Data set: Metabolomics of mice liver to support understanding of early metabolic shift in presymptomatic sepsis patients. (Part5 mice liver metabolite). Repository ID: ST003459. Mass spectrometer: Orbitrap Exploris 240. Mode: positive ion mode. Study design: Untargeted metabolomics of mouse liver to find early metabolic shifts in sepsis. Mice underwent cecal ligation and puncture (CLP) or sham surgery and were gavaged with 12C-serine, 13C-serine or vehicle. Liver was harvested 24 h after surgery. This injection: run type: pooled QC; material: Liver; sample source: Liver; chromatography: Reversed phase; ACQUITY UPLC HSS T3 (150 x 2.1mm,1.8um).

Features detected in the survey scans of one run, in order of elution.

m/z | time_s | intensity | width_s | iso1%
588.073 | 374 | 4.4e5 | 4 | 47
587.822 | 374 | 3.8e5 | 3 | 100
312.153 | 374 | 3.4e5 | 3 | -
549.986 | 374 | 2.9e5 | 3 | -
459.264 | 374 | 2.7e5 | 2 | -
635.368 | 374 | 2.7e5 | 3 | -
783.761 | 374 | 2.1e5 | 3 | -
196.097 | 374 | 2.0e5 | 3 | -
764.639 | 374 | 1.9e5 | 3 | -
550.654 | 374 | 1.8e5 | 3 | -
658.377 | 375 | 1.1e6 | 3 | -
822.217 | 375 | 1.1e6 | 3 | 50
657.775 | 375 | 8.6e5 | 3 | -
822.468 | 375 | 8.6e5 | 3 | -
529.651 | 375 | 8.5e5 | 3 | 83
548.481 | 375 | 7.0e5 | 3 | 65
324.156 | 375 | 6.7e5 | 3 | 16
658.577 | 375 | 5.7e5 | 3 | -
548.648 | 375 | 5.4e5 | 3 | -
380.229 | 375 | 5.3e5 | 3 | 40
821.967 | 375 | 4.9e5 | 3 | 50
442.790 | 375 | 4.7e5 | 3 | 55
343.198 | 375 | 3.2e5 | 3 | -
491.250 | 375 | 2.7e5 | 3 | -
290.171 | 375 | 2.3e5 | 3 | -
288.155 | 375 | 2.1e5 | 3 | -
548.982 | 375 | 1.9e5 | 3 | -
310.137 | 375 | 1.7e5 | 3 | -
332.182 | 375 | 1.7e5 | 7 | -
349.550 | 375 | 1.6e5 | 3 | -
668.960 | 375 | 1.3e5 | 3 | -
295.129 | 376 | 1.4e6 | 3 | -
261.127 | 376 | 1.3e6 | 3 | -
372.187 | 376 | 1.1e6 | 3 | -
239.137 | 376 | 5.1e5 | 2 | -
332.218 | 376 | 4.8e5 | 3 | -
296.158 | 376 | 4.6e5 | 3 | -
715.364 | 376 | 4.3e5 | 2 | 76
354.200 | 376 | 3.3e5 | 3 | -
185.128 | 376 | 3.2e5 | 3 | -
314.208 | 376 | 3.1e5 | 3 | -
662.374 | 376 | 1.7e5 | 4 | -
419.740 | 376 | 1.5e5 | 3 | 57
354.706 | 376 | 8.1e5 | 3 | 41
508.272 | 376 | 7.4e5 | 3 | 86
516.726 | 376 | 7.3e5 | 3 | 50
581.337 | 376 | 5.0e5 | 3 | 58
297.144 | 376 | 4.0e5 | 3 | -
419.244 | 376 | 3.9e5 | 3 | 21
485.640 | 376 | 3.6e5 | 3 | -
637.356 | 376 | 3.3e5 | 3 | -
530.293 | 376 | 2.4e5 | 4 | -
409.172 | 376 | 2.1e5 | 3 | -
397.742 | 376 | 1.8e5 | 3 | -
435.272 | 376 | 1.3e5 | 5 | -
281.113 | 377 | 1.3e6 | 3 | -
147.076 | 377 | 6.5e5 | 4 | -
320.128 | 377 | 5.8e5 | 3 | -
342.110 | 377 | 4.5e5 | 3 | -
209.138 | 377 | 3.5e5 | 3 | -
625.003 | 378 | 1.0e6 | 3 | 99
362.217 | 378 | 8.0e5 | 3 | -
581.989 | 378 | 6.1e5 | 4 | 85
329.218 | 378 | 5.0e5 | 3 | -
215.139 | 378 | 4.9e5 | 3 | -
446.743 | 378 | 2.8e5 | 3 | 73
689.360 | 378 | 2.6e5 | 3 | -
187.144 | 378 | 2.1e5 | 4 | -
560.665 | 378 | 2.1e5 | 3 | 88
579.323 | 378 | 1.7e5 | 5 | -
320.163 | 378 | 1.5e5 | 4 | -
575.491 | 378 | 9.9e5 | 3 | -
606.323 | 378 | 8.8e5 | 3 | 54
275.160 | 378 | 8.5e5 | 3 | -
701.572 | 378 | 7.1e5 | 3 | -
695.185 | 378 | 7.0e5 | 3 | -
694.985 | 378 | 7.0e5 | 3 | -
648.682 | 378 | 6.6e5 | 3 | 135
576.160 | 378 | 6.3e5 | 3 | -
701.372 | 378 | 6.2e5 | 3 | -
527.355 | 378 | 6.1e5 | 3 | -
701.171 | 378 | 5.4e5 | 3 | -
701.773 | 378 | 4.8e5 | 3 | -
707.714 | 378 | 4.1e5 | 3 | 87
486.309 | 378 | 4.1e5 | 3 | 82
694.785 | 378 | 3.4e5 | 3 | -
876.464 | 378 | 3.3e5 | 3 | -
500.585 | 378 | 3.2e5 | 3 | 86
876.714 | 378 | 3.0e5 | 3 | -
695.586 | 378 | 2.4e5 | 3 | -
482.774 | 378 | 2.3e5 | 3 | -
76.755 | 378 | 2.2e5 | 3 | -
705.768 | 378 | 2.1e5 | 3 | -
868.729 | 378 | 2.0e5 | 3 | -
330.212 | 378 | 1.7e5 | 3 | -
700.972 | 378 | 1.7e5 | 3 | -
122.096 | 378 | 1.2e5 | 4 | -
539.302 | 379 | 1.4e6 | 3 | 88
324.190 | 379 | 1.3e6 | 3 | -
481.940 | 379 | 1.2e6 | 3 | 114
213.160 | 379 | 1.0e6 | 3 | -
534.262 | 379 | 1.0e6 | 3 | 63
441.788 | 379 | 1.0e6 | 4 | 49
722.408 | 379 | 6.7e5 | 3 | 89
358.207 | 379 | 6.4e5 | 3 | -
337.203 | 379 | 5.7e5 | 2 | -
554.313 | 379 | 5.2e5 | 3 | 95
808.450 | 379 | 4.0e5 | 3 | 104
227.175 | 379 | 3.7e5 | 5 | -
505.620 | 379 | 3.6e5 | 3 | -
629.675 | 379 | 3.6e5 | 3 | 77
293.150 | 379 | 3.4e5 | 3 | -
566.336 | 379 | 3.1e5 | 3 | 53
389.236 | 379 | 2.6e5 | 3 | -
475.252 | 379 | 2.6e5 | 3 | -
371.192 | 379 | 2.3e5 | 3 | -
294.861 | 379 | 1.9e5 | 3 | -
295.195 | 379 | 1.7e5 | 3 | -
728.960 | 379 | 1.7e5 | 3 | -
308.161 | 380 | 1.4e6 | 3 | -
500.356 | 380 | 1.1e6 | 3 | -
72.081 | 380 | 7.9e5 | 3 | -
704.796 | 380 | 7.0e5 | 3 | -
642.317 | 380 | 5.9e5 | 3 | 84
546.965 | 380 | 5.9e5 | 3 | 104
289.116 | 380 | 5.7e5 | 3 | -
704.996 | 380 | 5.5e5 | 4 | -
409.208 | 380 | 5.2e5 | 3 | -
880.993 | 380 | 5.0e5 | 3 | -
705.197 | 380 | 4.5e5 | 2 | -
239.137 | 380 | 4.5e5 | 3 | -
704.595 | 380 | 4.0e5 | 2 | -
330.142 | 380 | 4.0e5 | 3 | -
132.102 | 380 | 3.4e5 | 3 | -
673.039 | 380 | 3.4e5 | 3 | 139
331.095 | 380 | 2.9e5 | 3 | -
834.427 | 380 | 2.9e5 | 3 | -
881.245 | 380 | 2.9e5 | 2 | -
269.126 | 380 | 2.8e5 | 3 | -
169.086 | 380 | 2.6e5 | 4 | -
185.165 | 380 | 2.5e5 | 3 | -
534.657 | 380 | 2.1e5 | 3 | -
587.497 | 380 | 2.0e5 | 3 | -
587.331 | 380 | 1.9e5 | 3 | -
511.630 | 380 | 1.9e5 | 5 | -
766.939 | 380 | 1.8e5 | 4 | -
467.562 | 380 | 1.8e5 | 3 | -
259.105 | 380 | 1.3e6 | 3 | -
120.081 | 380 | 1.0e6 | 3 | -
612.845 | 380 | 8.3e5 | 3 | 56
295.165 | 380 | 7.9e5 | 3 | -
750.883 | 380 | 6.1e5 | 3 | 83
235.670 | 380 | 5.8e5 | 3 | -
353.722 | 380 | 4.3e5 | 3 | -
470.334 | 380 | 4.3e5 | 3 | -
392.182 | 380 | 3.8e5 | 3 | -
468.288 | 380 | 3.7e5 | 3 | -
183.102 | 380 | 3.5e5 | 5 | -
300.192 | 380 | 2.6e5 | 5 | -
501.256 | 380 | 2.2e5 | 5 | -
199.144 | 380 | 1.4e5 | 3 | -
458.309 | 381 | 4.0e5 | 3 | -
694.904 | 381 | 3.5e5 | 3 | -
372.214 | 381 | 3.2e5 | 3 | -
390.177 | 381 | 2.6e5 | 3 | -
360.202 | 381 | 2.6e5 | 3 | -
838.209 | 381 | 2.3e5 | 3 | -
670.369 | 381 | 2.2e5 | 3 | -
643.365 | 381 | 2.2e5 | 2 | -
436.237 | 382 | 1.2e6 | 3 | 41
441.264 | 382 | 1.1e6 | 3 | 44
467.734 | 382 | 7.9e5 | 3 | 49
678.339 | 382 | 7.5e5 | 3 | 65
573.813 | 382 | 7.4e5 | 2 | 54
659.383 | 382 | 7.3e5 | 3 | 63
292.129 | 382 | 6.8e5 | 3 | -
464.196 | 382 | 6.4e5 | 3 | -
696.373 | 382 | 6.0e5 | 3 | 154
726.894 | 382 | 4.9e5 | 3 | 92
731.394 | 382 | 4.0e5 | 3 | 92
472.806 | 382 | 3.5e5 | 3 | -
364.701 | 382 | 3.4e5 | 3 | -
503.325 | 382 | 3.2e5 | 3 | -
172.133 | 382 | 2.8e5 | 4 | -
830.428 | 382 | 2.7e5 | 2 | -
388.724 | 382 | 2.5e5 | 3 | -
418.265 | 382 | 2.4e5 | 4 | -
321.192 | 382 | 2.3e5 | 3 | -
440.258 | 382 | 2.1e5 | 3 | -
653.688 | 382 | 1.9e5 | 2 | 63
627.340 | 382 | 1.3e6 | 3 | 124
584.341 | 382 | 1.3e6 | 3 | 31
327.202 | 382 | 1.2e6 | 3 | -
537.327 | 382 | 8.4e5 | 3 | 58
565.304 | 382 | 6.8e5 | 3 | 89
452.255 | 382 | 6.8e5 | 3 | -
69.045 | 382 | 6.0e5 | 160 | -
836.117 | 382 | 5.3e5 | 3 | 122
590.334 | 382 | 3.3e5 | 3 | -
608.339 | 382 | 2.9e5 | 4 | 83
